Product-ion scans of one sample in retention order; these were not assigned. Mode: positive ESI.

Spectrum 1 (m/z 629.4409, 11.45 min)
strong (>30%): 629.438
medium (5-30%): 317.170
weak (<5%): 90.978 185.141 216.922 226.956 245.124 318.177 326.876 362.928 371.406 373.188 472.306 625.636 626.421 626.542 626.678 627.453

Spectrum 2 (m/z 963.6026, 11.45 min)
strong (>30%): 963.602
medium (5-30%): 226.954 659.363 660.362 661.371 801.549 961.585
weak (<5%): 216.928 365.114 485.356 497.310 509.592 523.297 545.290 707.349 708.357 709.344 961.682

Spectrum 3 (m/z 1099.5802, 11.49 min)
strong (>30%): 659.372 963.605 964.603
medium (5-30%): 132.077 311.210 421.119 499.938 543.410 552.396 592.437 770.878 779.539 835.535 907.675 961.413 961.616 965.610 1095.680

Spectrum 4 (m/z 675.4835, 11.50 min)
strong (>30%): 675.479
medium (5-30%): 363.211 404.922 540.963 603.431 606.541 633.354 672.515 672.568 673.403 673.438 673.513
weak (<5%): 158.965 215.176 226.948 609.508 661.410 672.498

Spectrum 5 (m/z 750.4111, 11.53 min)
strong (>30%): 709.381 710.384 711.375
medium (5-30%): 205.079 313.176 426.281 689.491 693.350 694.518 709.476 710.167 710.463 711.483 712.384 747.851 748.470 748.591 750.407

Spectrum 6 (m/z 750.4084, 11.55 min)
strong (>30%): 709.381 710.383 711.378
medium (5-30%): 693.337 712.384 746.842
weak (<5%): 122.095 158.968 200.956 299.130 653.314 694.342 695.326 696.350 707.386 713.366 747.850 748.523

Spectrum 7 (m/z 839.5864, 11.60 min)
strong (>30%): 226.950 497.310 569.329 737.476 839.582
medium (5-30%): 301.085 362.927 430.913 443.325 566.882 625.381 667.438 697.447 702.859 738.485 773.516 820.564 837.565

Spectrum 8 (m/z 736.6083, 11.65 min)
strong (>30%): 340.280 736.603
medium (5-30%): 146.126 169.024 178.045 226.949 294.937 336.324 341.288 363.299 380.316 405.284 430.907 454.261 565.803 634.501 733.525 734.513

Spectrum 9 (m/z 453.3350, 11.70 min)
strong (>30%): 187.036 453.333
medium (5-30%): 188.039
weak (<5%): 187.077 214.249 235.126 256.257 297.314 317.162 385.174 450.368

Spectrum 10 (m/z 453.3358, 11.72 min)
strong (>30%): 187.037 453.335
weak (<5%): 83.027 97.105 188.039 228.271 385.304

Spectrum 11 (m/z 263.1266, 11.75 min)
strong (>30%): 261.133 263.126
medium (5-30%): 122.119
weak (<5%): 64.998 129.986 147.083 217.116 219.138 219.988 222.979 225.115 239.837 244.119 260.197

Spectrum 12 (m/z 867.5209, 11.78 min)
strong (>30%): 799.532 800.533
medium (5-30%): 158.964 226.951 239.230 299.070 348.198 497.308 533.265 537.299 543.296 592.266 593.273 594.273 634.908 801.542 821.511 832.298

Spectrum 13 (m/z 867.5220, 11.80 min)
strong (>30%): 799.532 800.536
medium (5-30%): 497.308 498.310 544.291 801.537
weak (<5%): 201.073 259.079 299.068 347.198 537.302 543.295 799.682 802.536 821.514 822.508 823.513 865.591

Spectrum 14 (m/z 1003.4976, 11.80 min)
strong (>30%): 799.533 800.536
medium (5-30%): 158.966 209.186 226.948 430.924 494.562 495.572 544.412 583.287 723.402 801.545 802.548 821.519 822.513 867.540 957.489 958.491

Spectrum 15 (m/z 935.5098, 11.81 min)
strong (>30%): 799.532 800.536
medium (5-30%): 226.951 497.309 801.539
weak (<5%): 498.317 543.294 544.294 634.882 694.543 755.665 770.836 802.528 802.549 812.443 866.509 867.648 932.686

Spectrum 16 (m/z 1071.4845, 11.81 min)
strong (>30%): 799.534 800.527
medium (5-30%): 58.959 456.836 497.307 519.293 537.298 581.323 801.535 821.503 889.494 928.723 957.492 1025.483 1026.481 1027.483 1067.665 1069.675

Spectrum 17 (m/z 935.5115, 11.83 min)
strong (>30%): 799.532 800.533
medium (5-30%): 226.949 239.233 243.103 263.068 313.256 315.176 430.925 454.116 497.304 503.258 530.538 543.298 585.292 738.494 801.534 932.996

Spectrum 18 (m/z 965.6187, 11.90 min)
strong (>30%): 965.616
medium (5-30%): 115.052 158.963 178.093 224.205 226.955 455.488 624.493 660.354 685.321 692.867 709.376 709.482 800.537 803.544 894.652 909.025 963.624

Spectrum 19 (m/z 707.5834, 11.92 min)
strong (>30%): 707.579
medium (5-30%): 105.078 227.961 298.912 362.926 484.295 494.568 510.262 550.550 647.616 690.577 703.551 704.475 704.516 705.137 705.458 705.538 705.786

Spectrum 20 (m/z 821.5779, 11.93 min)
strong (>30%): 821.574
medium (5-30%): 159.003 195.001 226.950 259.222 265.139 285.135 314.272 322.239 348.264 422.214 497.306 521.292 550.255 565.329 620.531 688.508 785.446

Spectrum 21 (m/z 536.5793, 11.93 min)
strong (>30%): 536.577
medium (5-30%): 226.941 251.121 264.935 266.992 282.325 283.317 284.292 285.343 286.316 407.346 482.536 493.312 504.809 532.533 534.504 534.560 534.828

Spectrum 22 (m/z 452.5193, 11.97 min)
strong (>30%): 452.518
medium (5-30%): 89.897 187.038 191.976 318.940 408.332 409.340 413.265 413.298 420.376 449.397 450.225 450.313 450.399

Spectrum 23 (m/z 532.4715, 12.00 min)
strong (>30%): 226.952 530.527 532.470
medium (5-30%): 158.963 325.270 453.781 465.216 529.364 529.549 530.373 530.419
weak (<5%): 237.123 294.938 471.414 485.282 514.484 529.422 529.801

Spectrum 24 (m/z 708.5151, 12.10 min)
strong (>30%): 495.269 496.268 551.329 663.452 708.508
medium (5-30%): 362.955 378.911 439.202 440.215 441.207 497.275 552.328 607.392 608.397 664.460 665.472 705.479 706.501

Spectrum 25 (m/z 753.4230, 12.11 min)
strong (>30%): 685.431 686.439 709.375 711.383
medium (5-30%): 226.951 447.909 474.396 632.396 672.523 687.440 695.354 710.381 712.370 713.386 749.500 750.617 751.581 753.425

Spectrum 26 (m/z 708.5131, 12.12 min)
strong (>30%): 495.265 663.453 664.457 708.509
medium (5-30%): 439.201 496.270 551.328 552.331 607.392 608.395 665.456
weak (<5%): 226.950 437.334 440.205 497.279 553.338 685.435 705.481

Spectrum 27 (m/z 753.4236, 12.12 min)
strong (>30%): 685.434 686.433
medium (5-30%): 226.949 424.950 454.401 489.205 614.560 621.502 634.484 687.444 688.444 709.381 710.378 711.379 712.390 750.628 751.544 753.426

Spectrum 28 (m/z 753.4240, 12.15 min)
strong (>30%): 685.435 686.441
medium (5-30%): 158.964 687.446 709.382 710.387 711.377 712.385 753.424
weak (<5%): 94.068 226.942 430.915 663.438 664.444 688.448 703.430 750.622 751.607

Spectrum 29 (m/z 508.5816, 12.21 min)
strong (>30%): 508.577
medium (5-30%): 228.237 256.256 256.307 270.284 284.295 314.339 371.159 376.400 438.496 447.271 447.743 464.526 474.785 492.535 506.442 506.518 506.567

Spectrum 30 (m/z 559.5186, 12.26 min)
strong (>30%): 559.516
medium (5-30%): 123.091 158.963 196.205 226.950 358.147 429.381 478.384 518.260 520.582 557.253 557.404 557.474

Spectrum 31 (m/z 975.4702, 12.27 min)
strong (>30%): 226.950 839.489 840.489
medium (5-30%): 146.124 158.965 301.209 362.926 430.904 495.560 634.877 702.857 838.844 840.854 841.497 907.484 929.459 973.628 975.471

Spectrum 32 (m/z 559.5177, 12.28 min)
strong (>30%): 559.516
medium (5-30%): 557.105 557.301
weak (<5%): 158.967 226.950 248.944 354.987 357.903 372.919 457.177 491.489 493.118 519.049 555.829 556.531 556.574 556.858 557.417

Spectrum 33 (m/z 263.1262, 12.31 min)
strong (>30%): 261.132 263.126
medium (5-30%): 147.091 203.066 219.858 229.843 248.138 260.294

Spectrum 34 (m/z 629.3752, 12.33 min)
strong (>30%): 629.377
medium (5-30%): 108.084 133.097 193.117 234.200 277.156 327.190 337.183 362.922 452.520 484.310 523.594 568.606 601.561 609.416 626.530 627.326 627.470

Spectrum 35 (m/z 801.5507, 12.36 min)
strong (>30%): 801.550
medium (5-30%): 226.949 430.914 497.308 498.312 498.904 545.310 634.879
weak (<5%): 136.115 165.155 243.951 313.274 362.921 522.604 566.881 703.537 798.691 799.515

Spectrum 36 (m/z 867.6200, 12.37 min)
strong (>30%): 801.547 802.552
medium (5-30%): 226.950 252.887 301.091 379.911 497.293 497.319 547.319 566.882 593.271 609.258 803.555 803.793 823.540 865.624 865.685 865.828

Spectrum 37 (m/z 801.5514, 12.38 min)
strong (>30%): 801.548
medium (5-30%): 497.308 498.311 545.308
weak (<5%): 136.112 185.045 226.951 239.239 313.275 362.931 430.913 475.319 494.575 498.900 798.623 799.564 799.579 799.673

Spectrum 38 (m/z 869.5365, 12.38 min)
strong (>30%): 801.548 802.546
medium (5-30%): 158.963 226.950 362.197 430.909 431.923 473.304 497.304 545.312 803.553 804.565 823.527 824.526 866.516 867.567 867.652 867.725

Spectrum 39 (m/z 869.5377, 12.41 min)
strong (>30%): 801.547 802.550
medium (5-30%): 158.964 226.950 497.312 498.317 498.899 545.313 566.890 592.273 803.556 804.552 823.526 824.530 839.502 866.507 867.502 867.681

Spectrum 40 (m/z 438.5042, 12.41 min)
strong (>30%): 438.504
medium (5-30%): 371.158
weak (<5%): 123.117 214.252 268.299 299.821 301.173 302.948 324.369 330.850 369.051 373.030 401.029

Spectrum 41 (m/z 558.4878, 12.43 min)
strong (>30%): 558.487
weak (<5%): 150.978 162.087 177.162 226.249 226.954 246.176 300.285 321.234 362.932 513.537 516.500 517.237 537.544 554.881 556.383 556.539

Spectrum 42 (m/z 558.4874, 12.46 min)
strong (>30%): 558.485
medium (5-30%): 226.951 556.580
weak (<5%): 218.917 218.953 220.963 264.268 293.142 326.879 343.302 352.900 422.959 522.568 525.327 546.309 555.335 555.856 556.351

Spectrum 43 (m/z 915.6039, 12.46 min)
strong (>30%): 915.599
medium (5-30%): 226.949 659.359 660.362 661.361 753.542 754.548 913.614
weak (<5%): 158.963 252.198 403.108 503.313 552.209 581.266 609.454 647.540 734.364 912.592

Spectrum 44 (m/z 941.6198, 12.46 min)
strong (>30%): 941.616
medium (5-30%): 226.951 685.371 686.380
weak (<5%): 200.984 212.142 277.142 277.181 282.168 365.114 497.300 523.333 686.438 802.544 811.456 915.605 937.650 938.772

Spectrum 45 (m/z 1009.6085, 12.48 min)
strong (>30%): 941.615 942.620
medium (5-30%): 226.946 279.180 348.288 362.919 585.268 659.431 693.503 801.539 804.846 811.879 838.835 839.491 915.615 943.622 944.631 1009.609

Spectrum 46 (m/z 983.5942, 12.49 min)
strong (>30%): 915.601 916.599
medium (5-30%): 150.069 181.050 226.950 272.191 309.173 319.151 325.164 391.850 430.928 494.568 659.347 660.348 915.713 916.762 917.606 981.886

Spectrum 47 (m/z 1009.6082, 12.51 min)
strong (>30%): 941.619 942.620
medium (5-30%): 226.952 362.931 522.605 685.365 943.629 963.602
weak (<5%): 158.966 294.934 452.056 660.364 667.503 686.388 802.537 839.494 840.505 1007.919

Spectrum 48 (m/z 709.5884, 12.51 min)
strong (>30%): 427.330 663.455 709.588
medium (5-30%): 161.111 226.946 235.136 263.157 406.225 428.333 429.331 495.275 496.271 497.295 552.324 615.209 664.452 707.504 707.595

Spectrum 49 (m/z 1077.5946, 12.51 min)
strong (>30%): 941.616 942.627
medium (5-30%): 226.953 301.223 362.929 421.129 580.328 606.561 686.419 840.486 887.472 909.473 938.847 942.461 943.636 944.641 974.694 1031.541

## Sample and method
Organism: Cyanobacteria
Mass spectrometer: maXis
Preparation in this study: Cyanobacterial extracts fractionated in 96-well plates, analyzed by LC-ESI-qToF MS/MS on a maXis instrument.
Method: LC-ESI-qToF MS/MS, maXis
Project: Cyanobacteria
Accession: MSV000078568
